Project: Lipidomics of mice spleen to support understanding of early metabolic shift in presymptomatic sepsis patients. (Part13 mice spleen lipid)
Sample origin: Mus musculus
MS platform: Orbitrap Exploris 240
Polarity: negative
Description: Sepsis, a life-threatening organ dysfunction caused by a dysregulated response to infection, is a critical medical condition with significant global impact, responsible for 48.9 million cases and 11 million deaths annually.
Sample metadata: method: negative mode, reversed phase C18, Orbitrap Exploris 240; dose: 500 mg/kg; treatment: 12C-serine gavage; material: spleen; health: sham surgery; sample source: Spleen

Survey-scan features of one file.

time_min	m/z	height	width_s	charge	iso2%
14.70	1403.235	1.5e5	17	1	-
14.70	576.863	1.1e5	10	-	-
14.70	890.684	1.1e5	5	1	-
14.73	743.139	3.6e5	6	1	48
14.74	1298.172	2.2e5	3	1	82
14.75	1311.205	2.4e5	11	-	-
14.75	205.840	1.8e5	9	-	-
14.75	1453.262	1.4e5	9	1	63
14.75	1306.205	1.3e5	4	-	-
14.76	1342.266	1.3e5	9	1	30
14.78	219.845	2.7e5	8	-	-
14.78	263.889	1.4e5	9	-	-
14.78	239.949	1.3e5	10	-	-
14.78	785.536	1.1e5	4	1	-
14.79	713.575	4.9e5	4	1	11
14.79	784.403	4.1e5	5	1	86
14.79	1402.234	2.8e5	11	-	-
14.79	794.432	2.1e5	5	1	77
14.79	1237.254	2.1e5	5	1	20
14.79	781.562	1.8e5	4	1	-
14.79	221.842	1.7e5	9	-	-
14.79	502.138	1.4e5	8	1	85
14.79	299.002	1.4e5	9	-	-
14.79	712.578	1.1e5	4	-	-
14.80	1441.191	1.8e5	23	-	-
14.80	1279.098	1.6e5	10	1	54
14.80	215.868	1.6e5	8	-	-
14.80	1439.193	1.4e5	23	-	-
14.80	229.921	1.4e5	7	-	-
14.80	1277.099	1.3e5	9	-	-
14.80	217.866	1.2e5	7	-	-
14.81	261.892	2.2e5	7	-	-
14.81	207.837	1.9e5	9	-	-
14.81	1174.290	1.9e5	3	1	58
14.81	1173.289	1.3e5	3	-	-
14.82	1303.243	4.4e5	5	1	42
14.83	1187.251	8.6e5	6	-	-
14.83	1098.202	4.0e5	7	1	68
14.83	1301.244	2.9e5	5	1	-
14.84	1416.221	8.4e5	3	1	79
14.84	1414.223	4.5e5	3	1	-
14.84	1097.201	3.4e5	7	-	-
14.84	1405.326	3.2e5	3	1	-
14.84	1406.192	2.8e5	3	1	90
14.84	1424.250	2.3e5	3	1	-
14.84	1223.226	1.9e5	5	1	-
14.84	1404.187	1.3e5	3	1	-
14.85	1312.211	2.3e5	11	1	-
14.86	1087.127	1.6e5	11	1	-
14.87	1440.193	2.0e5	22	-	-
14.89	239.060	8.9e5	3	-	-
14.89	224.027	4.5e5	3	-	-
14.89	297.047	4.3e5	3	-	-
14.89	225.025	3.5e5	3	-	-
14.90	313.078	6.8e5	4	1	15
14.90	1337.268	4.1e5	16	1	-
14.90	240.059	1.3e5	3	-	-
14.90	1248.306	1.2e5	3	1	-
14.91	1442.191	1.9e5	21	1	46
14.92	684.606	8.4e5	4	1	42
14.92	711.625	5.5e5	4	1	11
14.93	762.622	2.4e5	5	1	-
14.93	783.523	1.3e5	3	1	32
14.96	1452.263	1.1e5	11	-	-
14.97	219.845	2.3e5	9	-	-
14.97	207.837	2.0e5	8	-	-
14.97	215.868	1.5e5	9	-	-
14.97	1301.244	1.4e5	5	-	-
14.97	1242.278	1.1e5	4	1	75
14.98	1099.200	2.3e5	4	1	45
14.98	261.892	2.0e5	9	-	-
14.98	1097.201	2.0e5	4	1	-
14.98	205.840	1.9e5	9	-	-
15.00	1372.195	1.7e5	3	1	63
15.00	263.889	1.2e5	9	-	-
15.01	221.842	1.4e5	9	-	-
15.01	502.138	1.4e5	9	1	-
15.03	229.921	1.2e5	9	-	-
15.07	743.139	2.1e5	11	-	-
15.07	696.651	2.1e5	4	1	12
15.07	744.139	1.6e5	10	-	-
15.07	745.137	1.4e5	9	-	-
15.07	1495.964	1.1e5	5	1	-
15.09	239.060	5.6e5	4	-	-
15.09	313.078	3.9e5	4	1	13
15.09	224.027	3.1e5	3	-	-
15.09	297.047	2.6e5	3	-	-
15.09	225.025	2.5e5	3	-	-
15.09	1279.300	1.3e5	12	-	-
15.10	1491.237	1.2e5	5	1	57
15.12	1445.944	1.6e5	8	1	-
15.14	1395.933	1.9e5	5	1	43
15.16	1471.960	5.7e5	8	1	-
15.16	207.837	2.0e5	8	-	-
15.18	205.840	1.9e5	8	-	-
15.18	1493.947	1.3e5	5	1	-
15.18	229.921	1.3e5	8	-	-
15.19	1443.931	2.8e5	4	1	-
15.19	261.892	2.8e5	7	-	-
15.20	493.242	1.4e5	9	1	-
15.20	512.166	1.1e5	7	1	40
15.21	219.845	3.2e5	9	-	-
15.21	502.138	2.5e5	7	1	60
15.21	221.842	2.1e5	8	-	-
15.21	263.889	1.6e5	9	-	-
15.21	492.109	1.6e5	6	1	99
15.21	299.002	1.2e5	11	-	-
15.23	1469.946	7.9e5	5	1	-
15.24	723.478	1.2e5	5	2	-
15.25	313.078	2.7e5	5	1	12
15.25	224.027	2.1e5	4	1	-
15.25	297.047	1.7e5	4	-	-
15.25	225.025	1.6e5	3	-	-
15.27	239.060	4.4e5	5	-	-
15.30	1473.980	7.0e5	5	1	-
15.30	1495.962	1.4e5	5	1	75
15.30	1476.989	1.1e5	5	1	-
15.39	502.138	1.7e5	7	1	-
15.41	1423.965	5.4e5	5	1	40
15.41	1445.947	1.5e5	5	1	-
15.42	297.047	1.2e5	4	-	-
15.44	239.060	3.0e5	5	-	-
15.44	313.078	2.1e5	5	1	14
15.44	224.027	1.5e5	3	-	-
15.44	225.025	1.1e5	4	-	-
15.46	1471.962	5.7e5	4	1	-
15.49	1475.995	6.2e5	6	1	51
15.49	1497.978	1.2e5	5	1	-
15.59	223.028	5.6e5	4	-	-
15.66	1425.980	2.2e5	7	1	39
15.67	1451.996	8.5e5	5	1	45
15.67	1473.977	2.6e5	5	1	-
15.68	504.135	1.1e5	8	-	-
15.70	1478.010	3.6e5	5	1	43
15.74	223.028	3.9e5	4	-	-
15.87	223.028	2.9e5	5	-	-
15.88	1427.995	1.7e5	5	1	39
15.89	1454.010	1.5e5	6	1	43
16.20	229.921	1.3e5	159	-	-
16.42	205.840	2.0e5	65	-	-
16.43	207.837	2.3e5	71	-	-
16.69	502.138	1.8e5	298	-	-
16.85	491.359	1.5e5	13	1	9
16.88	377.273	1.3e5	308	-	-
16.88	919.708	1.2e5	9	1	40
18.58	492.109	1.1e5	195	-	-
18.89	339.200	2.4e5	439	-	-
19.19	421.226	1.2e5	354	-	-
19.59	323.909	1.2e5	196	-	-
19.88	297.153	1.7e5	438	-	-
20.50	333.938	2.3e5	148	-	-
20.51	469.913	1.5e5	98	-	-
20.59	296.890	1.1e5	181	-	-
20.69	308.917	1.2e5	106	-	-
20.77	401.925	1.6e5	179	-	-
20.78	265.951	2.0e5	204	-	-
20.88	212.911	1.3e5	81	-	-
20.93	231.932	2.4e5	209	-	-
20.94	435.894	1.3e5	123	-	-
20.94	299.919	1.2e5	171	-	-
20.94	557.833	1.2e5	3	-	-
20.96	367.906	2.1e5	150	-	-
20.97	238.932	3.0e5	240	-	-
20.97	374.906	2.5e5	131	-	-
20.98	306.919	3.6e5	185	-	-
20.98	578.869	3.0e5	56	-	-
20.98	646.856	2.2e5	9	-	-
20.98	605.888	1.3e5	104	-	-
20.98	503.881	1.3e5	91	-	-
20.99	510.881	2.7e5	78	-	-
20.99	782.830	2.0e5	6	-	-
20.99	537.901	1.4e5	98	-	-
21.00	442.894	3.2e5	88	-	-
21.00	575.863	2.0e5	7	-	-
21.00	215.868	1.8e5	41	-	-
21.00	915.800	1.2e5	5	-	-
21.00	556.874	1.2e5	5	-	-
21.00	648.854	1.2e5	6	-	-
21.01	371.901	4.0e5	10	-	-
21.01	439.888	3.6e5	10	-	-
21.01	643.850	2.7e5	6	-	-
21.01	507.876	2.5e5	11	-	-
21.01	711.837	2.3e5	4	-	-
21.01	714.843	2.2e5	7	-	-
21.01	779.825	2.1e5	5	-	-
21.01	928.834	1.7e5	6	-	-
21.01	488.828	1.5e5	4	-	-
21.01	850.818	1.4e5	6	-	-
21.01	847.812	1.4e5	5	1	-
21.01	918.803	1.1e5	9	-	-
21.02	656.885	8.0e5	6	1	6
21.02	724.872	6.0e5	6	1	-
21.02	792.859	4.7e5	5	1	-
21.02	430.928	3.8e5	8	1	-
21.02	702.877	3.0e5	6	1	19
21.02	770.865	2.9e5	5	1	17
21.02	860.847	2.5e5	6	-	-
21.02	343.995	2.4e5	12	-	-
21.02	400.909	2.0e5	5	-	-
21.02	906.842	1.4e5	5	-	-
